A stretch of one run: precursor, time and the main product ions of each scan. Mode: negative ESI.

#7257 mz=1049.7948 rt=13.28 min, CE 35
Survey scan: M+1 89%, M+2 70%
Peak m/z = 203.079; 292.014; 330.944; 459.869; 467.995; 490.447; 713.298; 999.345
norm. int. = 81; 80; 73; 69; 82; 75; 74; 100

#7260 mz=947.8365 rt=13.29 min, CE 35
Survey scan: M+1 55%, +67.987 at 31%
Peak m/z = 104.921; 112.985; 128.914; 140.076; 164.868; 255.231; 283.263; 320.756; 411.309; 459.213; 488.191; 533.931; 635.816; 769.634; 821.042; 879.851; 901.727; 947.837
norm. int. = 10; 27; 11; 11; 14; 57; 38; 16; 15; 16; 15; 15; 16; 55; 18; 100; 25; 59

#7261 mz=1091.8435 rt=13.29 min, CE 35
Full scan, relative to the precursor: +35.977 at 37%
Peak m/z = 104.887; 109.959; 114.898; 114.979; 270.856; 363.308; 463.860; 614.620; 736.045
norm. int. = 52; 49; 58; 58; 75; 90; 99; 96; 100

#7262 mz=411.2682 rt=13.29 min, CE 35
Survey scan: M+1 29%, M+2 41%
Peak m/z = 66.789; 78.918; 120.464; 140.316; 147.273; 147.281; 147.290; 147.299; 147.309; 147.319; 147.327; 154.552; 160.254; 173.401; 173.410; 196.420; 206.041; 385.036
norm. int. = 23; 50; 23; 26; 25; 31; 26; 43; 96; 75; 35; 26; 23; 70; 100; 27; 28; 24

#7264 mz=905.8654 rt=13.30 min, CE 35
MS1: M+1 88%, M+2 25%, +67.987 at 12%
Peak m/z = 126.902; 138.100; 140.059; 142.986; 231.245; 252.009; 253.215; 255.231; 281.247; 283.263; 336.211; 429.829; 498.039; 499.744; 709.703; 803.919; 859.681; 905.865
norm. int. = 2; 2; 2; 2; 3; 2; 5; 6; 40; 6; 2; 3; 3; 3; 3; 3; 3; 100

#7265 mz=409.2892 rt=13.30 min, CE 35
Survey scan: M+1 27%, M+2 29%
Peak m/z = 90.071; 181.010; 191.819; 337.310; 349.853; 354.833
norm. int. = 79; 81; 100; 100; 84; 93

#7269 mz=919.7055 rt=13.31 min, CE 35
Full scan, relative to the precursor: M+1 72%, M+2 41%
Peak m/z = 392.836; 609.508; 610.509; 628.520; 741.604; 742.606; 760.615; 874.702
norm. int. = 1; 1; 5; 2; 24; 100; 2; 41

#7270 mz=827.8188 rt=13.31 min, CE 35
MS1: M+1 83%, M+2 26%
Peak m/z = 127.861; 136.030; 137.949; 149.077; 255.231; 283.263; 474.965; 583.484; 583.983; 827.819
norm. int. = 4; 5; 6; 5; 33; 37; 6; 7; 8; 100

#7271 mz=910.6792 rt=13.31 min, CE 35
Peak m/z = 95.118; 98.008; 120.831; 219.042; 371.955; 372.356; 484.378; 706.676
norm. int. = 59; 57; 60; 100; 99; 87; 100; 98

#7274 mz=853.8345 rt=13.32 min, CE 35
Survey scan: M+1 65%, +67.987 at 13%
Peak m/z = 92.009; 94.033; 94.870; 94.873; 109.100; 140.840; 175.182; 219.162; 246.888; 255.231; 269.247; 282.021; 283.262; 853.834
norm. int. = 1; 1; 2; 2; 1; 1; 1; 1; 2; 51; 2; 1; 30; 100

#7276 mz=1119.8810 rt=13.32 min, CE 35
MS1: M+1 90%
Peak m/z = 122.879; 130.924; 286.289; 344.251; 430.847; 495.310; 502.767; 542.439; 941.781; 1055.867
norm. int. = 5; 5; 6; 8; 7; 7; 7; 7; 100; 8

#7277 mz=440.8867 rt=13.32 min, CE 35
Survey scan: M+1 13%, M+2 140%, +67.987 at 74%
Peak m/z = 78.942; 107.874; 146.960; 174.955; 304.913; 345.110; 426.727
norm. int. = 13; 12; 30; 100; 79; 10; 13

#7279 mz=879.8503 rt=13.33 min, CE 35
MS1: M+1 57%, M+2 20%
Peak m/z = 241.771; 255.231; 265.295; 281.247; 283.262; 500.182; 502.391; 686.850; 699.557; 700.560; 701.559; 713.995; 715.379; 741.605; 742.608; 743.606; 833.656; 879.849
norm. int. = 1; 28; 2; 25; 14; 1; 2; 1; 4; 9; 25; 2; 2; 3; 4; 20; 22; 100

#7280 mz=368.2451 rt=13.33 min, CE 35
Peak m/z = 65.930; 69.001; 85.032; 112.032; 183.050; 188.157; 199.045; 224.076; 252.274; 262.075; 296.096; 324.091; 326.137; 327.357
norm. int. = 44; 39; 37; 45; 65; 38; 59; 97; 42; 39; 92; 100; 42; 39

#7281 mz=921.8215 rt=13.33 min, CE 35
Peak m/z = 152.984; 210.043; 255.232; 334.175; 390.119; 391.668; 543.702; 592.919; 610.507; 611.512; 629.522; 741.605; 742.607; 743.606; 761.611; 853.836; 875.702; 921.821
norm. int. = 1; 1; 5; 2; 2; 2; 2; 2; 2; 2; 2; 18; 25; 100; 3; 9; 62; 5

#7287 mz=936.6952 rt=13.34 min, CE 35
Peak m/z = 97.040; 101.906; 110.033; 112.958; 204.800; 502.518; 503.426; 818.709
norm. int. = 52; 54; 62; 56; 71; 92; 86; 100

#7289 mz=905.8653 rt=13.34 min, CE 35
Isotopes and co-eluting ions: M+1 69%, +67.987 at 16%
Peak m/z = 95.076; 103.090; 126.841; 153.885; 188.995; 233.045; 253.216; 281.247; 283.262; 363.855; 508.000; 726.932; 727.586; 905.865
norm. int. = 2; 2; 2; 3; 3; 3; 10; 43; 7; 4; 3; 3; 7; 100

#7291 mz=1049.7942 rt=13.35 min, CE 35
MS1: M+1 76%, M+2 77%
Peak m/z = 107.140; 124.847; 163.128; 198.026; 296.171; 417.362; 584.991; 719.281; 860.764; 885.651
norm. int. = 52; 50; 64; 80; 79; 77; 92; 86; 88; 100

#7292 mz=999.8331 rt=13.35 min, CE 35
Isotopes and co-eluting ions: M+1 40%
Peak m/z = 112.977; 154.112; 307.796; 353.250; 458.652; 662.735; 729.544; 857.182; 999.834
norm. int. = 7; 11; 11; 11; 11; 11; 100; 11; 65

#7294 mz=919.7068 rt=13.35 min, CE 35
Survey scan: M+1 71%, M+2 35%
Peak m/z = 374.977; 609.504; 610.509; 628.523; 741.604; 741.680; 742.606; 760.619; 816.979; 874.599; 874.702
norm. int. = 1; 1; 4; 1; 22; 1; 100; 2; 1; 1; 56

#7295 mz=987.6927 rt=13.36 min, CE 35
Peak m/z = 100.095; 102.036; 112.985; 114.983; 115.000; 153.077; 173.020; 224.061; 386.849; 448.314; 717.010; 743.934; 941.779
norm. int. = 1; 2; 5; 2; 1; 2; 2; 2; 2; 3; 3; 3; 100

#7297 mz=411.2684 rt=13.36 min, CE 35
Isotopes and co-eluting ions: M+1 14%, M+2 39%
Peak m/z = 78.918; 79.554; 93.551; 97.711; 142.478; 147.290; 147.300; 147.309; 147.318; 147.328; 147.336; 173.408
norm. int. = 27; 18; 12; 15; 12; 16; 23; 48; 35; 27; 20; 100

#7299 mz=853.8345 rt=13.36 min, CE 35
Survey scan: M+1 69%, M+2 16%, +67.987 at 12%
Peak m/z = 94.873; 99.088; 104.856; 142.829; 187.829; 237.221; 255.231; 281.247; 283.263; 412.237; 463.871; 569.007; 721.290; 731.148; 738.035; 853.834
norm. int. = 2; 1; 2; 2; 2; 4; 42; 9; 21; 2; 2; 2; 3; 3; 3; 100

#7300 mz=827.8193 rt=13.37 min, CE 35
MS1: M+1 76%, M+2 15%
Peak m/z = 130.092; 135.063; 227.966; 255.231; 256.235; 283.263; 284.267; 294.332; 305.870; 321.391; 495.779
norm. int. = 10; 10; 14; 100; 30; 79; 33; 14; 15; 13; 15

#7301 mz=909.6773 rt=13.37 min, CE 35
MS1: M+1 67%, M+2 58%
Peak m/z = 96.875; 186.223; 224.126; 397.820; 473.979; 559.971; 894.038
norm. int. = 51; 86; 69; 74; 83; 89; 100

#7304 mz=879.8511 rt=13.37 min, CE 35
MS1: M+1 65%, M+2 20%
Peak m/z = 253.215; 255.231; 281.247; 283.262; 405.188; 431.250; 574.839; 611.508; 699.559; 700.561; 701.491; 701.559; 741.607; 742.607; 743.606; 833.655; 854.960; 879.849
norm. int. = 3; 20; 36; 12; 3; 4; 3; 5; 10; 11; 4; 41; 6; 9; 34; 44; 3; 100

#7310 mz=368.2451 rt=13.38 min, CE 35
Peak m/z = 71.068; 77.075; 88.054; 165.985; 199.044; 224.076; 296.096; 324.091; 345.175
norm. int. = 23; 23; 26; 23; 32; 78; 57; 100; 24

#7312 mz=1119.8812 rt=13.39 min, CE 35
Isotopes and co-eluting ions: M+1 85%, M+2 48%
Peak m/z = 144.926; 173.118; 176.926; 186.054; 192.234; 267.932; 303.975; 370.983; 392.973; 426.922; 458.695; 558.353; 584.185; 623.234; 687.484; 941.779; 968.031
norm. int. = 4; 5; 4; 5; 4; 5; 5; 5; 5; 5; 5; 5; 5; 5; 8; 100; 6

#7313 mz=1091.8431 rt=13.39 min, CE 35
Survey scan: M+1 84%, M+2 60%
Peak m/z = 115.120; 120.883; 182.830; 225.105; 381.848; 501.999; 802.013; 943.132
norm. int. = 56; 72; 71; 77; 91; 100; 91; 94

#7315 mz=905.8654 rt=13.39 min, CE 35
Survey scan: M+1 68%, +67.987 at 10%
Peak m/z = 104.856; 116.846; 138.175; 144.950; 147.970; 193.949; 220.850; 253.216; 281.247; 502.581; 727.588; 769.637; 820.073; 905.865
norm. int. = 4; 4; 5; 5; 5; 6; 7; 9; 43; 8; 13; 8; 8; 100

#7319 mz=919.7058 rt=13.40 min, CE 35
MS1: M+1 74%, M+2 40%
Peak m/z = 609.506; 610.510; 628.523; 741.605; 742.607; 760.616; 874.702; 905.565
norm. int. = 2; 3; 2; 24; 100; 1; 39; 1

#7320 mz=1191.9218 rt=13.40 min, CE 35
Peak m/z = 194.845; 408.189; 547.345; 622.496; 1014.820; 1056.867
norm. int. = 15; 18; 20; 17; 78; 100

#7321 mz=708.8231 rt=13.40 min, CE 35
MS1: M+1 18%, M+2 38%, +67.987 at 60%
Peak m/z = 90.001; 90.085; 104.857; 153.038; 164.927; 174.956; 238.090; 281.160; 336.050; 380.422; 462.972; 662.687
norm. int. = 42; 42; 46; 41; 55; 100; 45; 45; 50; 49; 49; 49

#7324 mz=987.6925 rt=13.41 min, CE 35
Peak m/z = 104.936; 108.988; 112.985; 115.129; 147.099; 160.972; 225.169; 252.858; 259.318; 687.484; 877.066; 941.780
norm. int. = 1; 1; 4; 1; 1; 2; 2; 2; 2; 5; 3; 100

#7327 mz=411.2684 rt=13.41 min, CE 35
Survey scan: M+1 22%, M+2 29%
Peak m/z = 78.918; 119.990; 138.048; 165.166; 167.156; 328.912; 402.694
norm. int. = 100; 54; 62; 62; 51; 52; 60

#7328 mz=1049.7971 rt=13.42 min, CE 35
Peak m/z = 115.877; 126.968; 159.007; 204.134; 298.150; 309.377; 353.825; 446.364; 689.957; 839.664; 1010.377
norm. int. = 47; 50; 60; 81; 80; 71; 79; 97; 93; 100; 92

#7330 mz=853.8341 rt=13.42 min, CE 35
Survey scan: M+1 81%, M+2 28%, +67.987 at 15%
Peak m/z = 90.058; 113.075; 116.071; 136.026; 255.232; 263.236; 281.247; 283.262; 430.166; 430.674; 638.573; 853.834
norm. int. = 3; 5; 5; 6; 39; 7; 28; 15; 8; 8; 8; 100

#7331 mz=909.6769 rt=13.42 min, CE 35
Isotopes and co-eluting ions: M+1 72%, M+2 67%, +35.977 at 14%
Peak m/z = 96.122; 122.953; 124.992; 125.887; 126.898; 132.854; 140.125; 189.094; 200.882; 303.667; 423.392; 475.974; 653.088; 668.460
norm. int. = 44; 43; 53; 65; 42; 61; 56; 78; 64; 76; 88; 90; 100; 83

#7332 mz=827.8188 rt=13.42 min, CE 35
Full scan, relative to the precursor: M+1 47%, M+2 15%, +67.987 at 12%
Peak m/z = 95.068; 97.924; 115.118; 136.901; 172.914; 255.231; 256.235; 283.262; 443.503; 645.449; 660.013
norm. int. = 23; 20; 24; 28; 37; 100; 71; 67; 46; 45; 45

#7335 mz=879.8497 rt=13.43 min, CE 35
Peak m/z = 99.091; 281.247; 287.068; 314.847; 359.651; 391.438; 408.071; 542.668; 699.557; 700.560; 701.559; 741.604; 742.608; 743.607; 833.656; 879.850
norm. int. = 4; 47; 6; 7; 8; 6; 6; 9; 21; 27; 90; 8; 13; 79; 94; 100

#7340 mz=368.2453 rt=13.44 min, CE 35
Peak m/z = 73.881; 75.107; 83.932; 112.871; 199.044; 222.025; 224.076; 229.989; 324.091; 350.944
norm. int. = 30; 28; 29; 35; 32; 31; 48; 28; 100; 33

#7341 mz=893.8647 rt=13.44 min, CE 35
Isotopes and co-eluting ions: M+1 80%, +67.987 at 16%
Peak m/z = 113.120; 121.064; 127.154; 144.053; 246.302; 255.231; 260.853; 269.247; 283.263; 338.158; 385.233; 736.283; 812.583; 893.865
norm. int. = 5; 5; 5; 6; 7; 25; 8; 38; 16; 7; 8; 8; 8; 100

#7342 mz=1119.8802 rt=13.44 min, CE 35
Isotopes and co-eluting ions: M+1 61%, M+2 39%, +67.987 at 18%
Peak m/z = 110.103; 119.871; 135.126; 496.229; 617.908; 941.780; 1055.858
norm. int. = 4; 3; 4; 5; 6; 100; 9

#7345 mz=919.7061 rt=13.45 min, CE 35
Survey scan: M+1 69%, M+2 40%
Peak m/z = 609.507; 610.510; 627.520; 628.519; 741.605; 742.607; 874.703
norm. int. = 2; 3; 2; 1; 23; 100; 42

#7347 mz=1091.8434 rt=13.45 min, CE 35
Peak m/z = 123.024; 130.007; 171.798; 186.051; 256.795; 258.814; 275.912; 296.967; 312.165; 343.086; 637.749; 1031.560
norm. int. = 66; 67; 73; 73; 87; 73; 84; 85; 81; 86; 86; 100

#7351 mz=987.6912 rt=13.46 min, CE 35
Peak m/z = 110.969; 118.095; 147.159; 150.992; 181.870; 221.006; 293.910; 341.343; 376.258; 411.476; 427.838; 536.969; 587.064; 687.486; 690.784; 819.576; 941.780; 943.966
norm. int. = 2; 2; 2; 2; 2; 2; 2; 2; 2; 3; 2; 3; 2; 5; 3; 2; 100; 3

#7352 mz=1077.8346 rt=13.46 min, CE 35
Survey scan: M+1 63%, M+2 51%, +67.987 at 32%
Peak m/z = 105.032; 217.264; 258.709; 389.207; 418.400; 461.664; 557.399; 639.769; 714.385; 770.159; 882.178; 941.780; 964.836; 1013.819
norm. int. = 4; 6; 6; 6; 7; 7; 6; 6; 6; 6; 7; 100; 6; 9

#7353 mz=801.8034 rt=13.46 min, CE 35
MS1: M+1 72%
Peak m/z = 90.915; 102.056; 140.068; 149.936; 177.950; 195.073; 198.783; 255.231; 269.714; 283.263; 305.007; 505.059; 801.804
norm. int. = 9; 11; 14; 17; 17; 17; 18; 25; 18; 20; 20; 19; 100

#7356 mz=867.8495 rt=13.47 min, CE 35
Peak m/z = 91.119; 94.991; 128.970; 255.231; 269.247; 283.262; 398.250; 404.223; 615.947; 624.101; 821.581; 867.849
norm. int. = 4; 4; 6; 18; 35; 16; 9; 8; 8; 9; 27; 100

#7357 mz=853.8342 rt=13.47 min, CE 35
Peak m/z = 99.867; 106.896; 132.120; 195.002; 203.800; 255.231; 281.248; 371.199; 466.050; 853.834
norm. int. = 9; 9; 11; 17; 14; 22; 29; 14; 15; 100

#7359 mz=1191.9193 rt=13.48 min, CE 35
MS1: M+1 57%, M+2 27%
Peak m/z = 126.032; 150.937; 182.206; 419.988; 437.034; 730.213; 972.635; 1013.818; 1055.866
norm. int. = 9; 11; 11; 12; 13; 13; 16; 77; 100

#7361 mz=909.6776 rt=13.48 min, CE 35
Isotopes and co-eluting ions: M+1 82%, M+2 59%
Peak m/z = 119.118; 119.982; 125.981; 185.875; 320.868; 424.824; 604.942
norm. int. = 70; 68; 71; 79; 95; 100; 97

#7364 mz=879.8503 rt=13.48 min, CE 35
Peak m/z = 94.982; 99.044; 117.872; 125.061; 130.929; 131.972; 256.864; 258.314; 270.828; 281.247; 699.557; 700.561; 701.560; 741.602; 742.609; 743.607; 833.656; 879.849
norm. int. = 4; 4; 5; 6; 5; 5; 8; 6; 7; 11; 14; 25; 82; 11; 22; 77; 100; 41

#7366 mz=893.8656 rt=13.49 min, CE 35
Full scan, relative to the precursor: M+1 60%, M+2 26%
Peak m/z = 93.057; 100.894; 102.085; 104.026; 106.898; 178.161; 235.209; 235.875; 255.232; 269.247; 283.263; 302.972; 621.119; 684.304; 893.866
norm. int. = 2; 3; 4; 2; 3; 4; 5; 4; 15; 30; 12; 4; 5; 5; 100

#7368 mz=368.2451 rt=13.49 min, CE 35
Peak m/z = 98.859; 199.044; 224.077; 268.065; 284.281; 296.096; 324.092; 345.781; 359.052
norm. int. = 26; 38; 54; 36; 31; 64; 100; 28; 29

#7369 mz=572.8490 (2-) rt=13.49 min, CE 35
Peak m/z = 147.294; 147.303; 147.313; 147.322; 147.332; 147.348; 164.926; 173.401; 173.411; 174.955; 232.913; 242.943; 264.540; 300.900; 368.888; 657.518; 742.734; 1010.447
norm. int. = 23; 34; 70; 29; 22; 18; 100; 74; 55; 37; 67; 41; 19; 59; 54; 24; 22; 19

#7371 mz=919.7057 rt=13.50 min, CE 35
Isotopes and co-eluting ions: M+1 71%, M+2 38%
Peak m/z = 610.509; 627.518; 628.519; 741.604; 742.606; 760.617; 873.696; 874.703
norm. int. = 2; 1; 1; 22; 100; 1; 1; 42

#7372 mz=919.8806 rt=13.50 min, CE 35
Peak m/z = 609.508; 627.517; 741.604; 873.700; 919.882
norm. int. = 4; 2; 100; 40; 4

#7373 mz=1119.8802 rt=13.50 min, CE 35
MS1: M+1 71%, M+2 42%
Peak m/z = 140.084; 167.973; 177.976; 213.759; 274.235; 290.011; 344.394; 379.685; 384.840; 457.237; 617.379; 695.710; 701.603; 750.263; 867.810; 941.780; 984.586
norm. int. = 5; 6; 6; 6; 6; 6; 7; 7; 7; 7; 8; 7; 7; 7; 7; 100; 8

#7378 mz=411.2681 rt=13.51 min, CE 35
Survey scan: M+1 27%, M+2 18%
Peak m/z = 66.294; 71.167; 73.870; 75.461; 78.918; 121.569; 134.860; 156.697; 166.719; 173.405; 273.678; 388.214
norm. int. = 7; 7; 7; 8; 17; 8; 8; 9; 8; 100; 9; 9

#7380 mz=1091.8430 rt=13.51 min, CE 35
Peak m/z = 103.964; 109.935; 120.118; 207.119; 285.028; 522.064; 805.561; 816.345; 818.545; 872.988; 890.941; 1049.136
norm. int. = 54; 52; 51; 64; 76; 78; 80; 100; 84; 94; 99; 83

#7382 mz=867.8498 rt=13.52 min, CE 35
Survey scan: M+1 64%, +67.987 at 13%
Peak m/z = 104.875; 122.064; 151.911; 171.065; 221.939; 246.107; 251.087; 255.231; 266.263; 269.247; 283.264; 563.545; 821.583; 867.850
norm. int. = 3; 4; 3; 4; 4; 4; 4; 18; 4; 36; 11; 5; 7; 100

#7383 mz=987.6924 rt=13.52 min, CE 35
Peak m/z = 98.919; 112.985; 113.023; 115.921; 130.871; 334.710; 554.985; 687.485; 941.780
norm. int. = 1; 4; 1; 2; 2; 2; 3; 6; 100

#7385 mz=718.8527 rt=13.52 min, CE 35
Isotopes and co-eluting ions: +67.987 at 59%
Peak m/z = 103.049; 174.956; 235.092; 242.943; 378.918; 434.495; 480.461; 516.604; 577.876; 672.363
norm. int. = 21; 100; 23; 42; 47; 22; 22; 23; 24; 48

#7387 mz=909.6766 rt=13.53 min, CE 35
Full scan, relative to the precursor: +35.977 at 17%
Peak m/z = 106.072; 139.157; 456.079; 485.441; 485.721
norm. int. = 55; 71; 89; 95; 100

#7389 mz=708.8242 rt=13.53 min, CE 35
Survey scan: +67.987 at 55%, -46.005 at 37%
Peak m/z = 84.029; 161.864; 164.920; 164.927; 174.956; 337.044; 469.806; 497.056; 644.706
norm. int. = 41; 40; 41; 100; 41; 41; 43; 49; 43

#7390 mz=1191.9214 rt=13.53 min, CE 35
Peak m/z = 117.099; 123.900; 132.872; 134.100; 170.146; 180.052; 303.223; 305.045; 307.076; 327.747; 932.486; 997.788; 1013.818; 1036.033; 1055.867; 1121.883
norm. int. = 9; 10; 10; 9; 13; 15; 14; 15; 12; 15; 16; 17; 100; 17; 80; 18

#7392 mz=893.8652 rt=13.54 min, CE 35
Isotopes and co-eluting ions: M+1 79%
Peak m/z = 95.115; 99.087; 104.848; 109.862; 112.902; 194.932; 255.231; 267.231; 269.247; 281.247; 283.262; 289.915; 412.751; 671.685; 893.865
norm. int. = 3; 4; 4; 5; 5; 6; 12; 9; 20; 13; 11; 7; 8; 9; 100

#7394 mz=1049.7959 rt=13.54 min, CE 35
Peak m/z = 104.036; 109.110; 120.878; 134.001; 181.111; 242.872; 255.973; 290.254; 404.663; 538.714; 557.062; 770.269; 983.232
norm. int. = 61; 49; 56; 51; 71; 80; 89; 97; 91; 94; 100; 91; 92

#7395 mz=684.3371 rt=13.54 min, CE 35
Peak m/z = 112.985; 253.020; 256.021; 272.279; 280.136; 500.278; 506.320; 550.018; 638.417
norm. int. = 75; 27; 29; 27; 24; 25; 100; 25; 94

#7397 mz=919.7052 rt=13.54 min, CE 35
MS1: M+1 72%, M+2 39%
Peak m/z = 609.508; 610.509; 627.518; 741.604; 742.606; 760.614; 794.558; 874.702
norm. int. = 2; 3; 1; 21; 100; 1; 1; 45

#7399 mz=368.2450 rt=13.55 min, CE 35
Peak m/z = 224.076; 268.064; 324.092; 337.766; 346.086
norm. int. = 53; 48; 100; 31; 31

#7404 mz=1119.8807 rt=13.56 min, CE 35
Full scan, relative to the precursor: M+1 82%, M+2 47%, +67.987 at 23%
Peak m/z = 120.078; 123.120; 134.886; 232.856; 299.879; 350.087; 703.831; 941.781; 942.782; 944.148; 1019.475; 1056.864
norm. int. = 5; 6; 7; 8; 9; 9; 9; 24; 100; 10; 14; 16

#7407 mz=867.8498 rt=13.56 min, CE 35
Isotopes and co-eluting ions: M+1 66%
Peak m/z = 145.145; 153.977; 177.138; 194.921; 234.908; 240.300; 255.231; 269.247; 283.263; 335.148; 338.897; 377.432; 540.038; 801.352; 821.586; 867.850
norm. int. = 5; 6; 6; 7; 8; 7; 17; 46; 11; 7; 7; 8; 8; 10; 19; 100

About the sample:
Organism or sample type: Homo sapiens
Acquired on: Obitrap ID-X Tribrid
Run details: decomposition stage: Skeletonised; material: tibial bone; clinical group: deceased body donor; time: 219 days post-mortem; method: HILIC, negative ESI, metabolomics
Dataset: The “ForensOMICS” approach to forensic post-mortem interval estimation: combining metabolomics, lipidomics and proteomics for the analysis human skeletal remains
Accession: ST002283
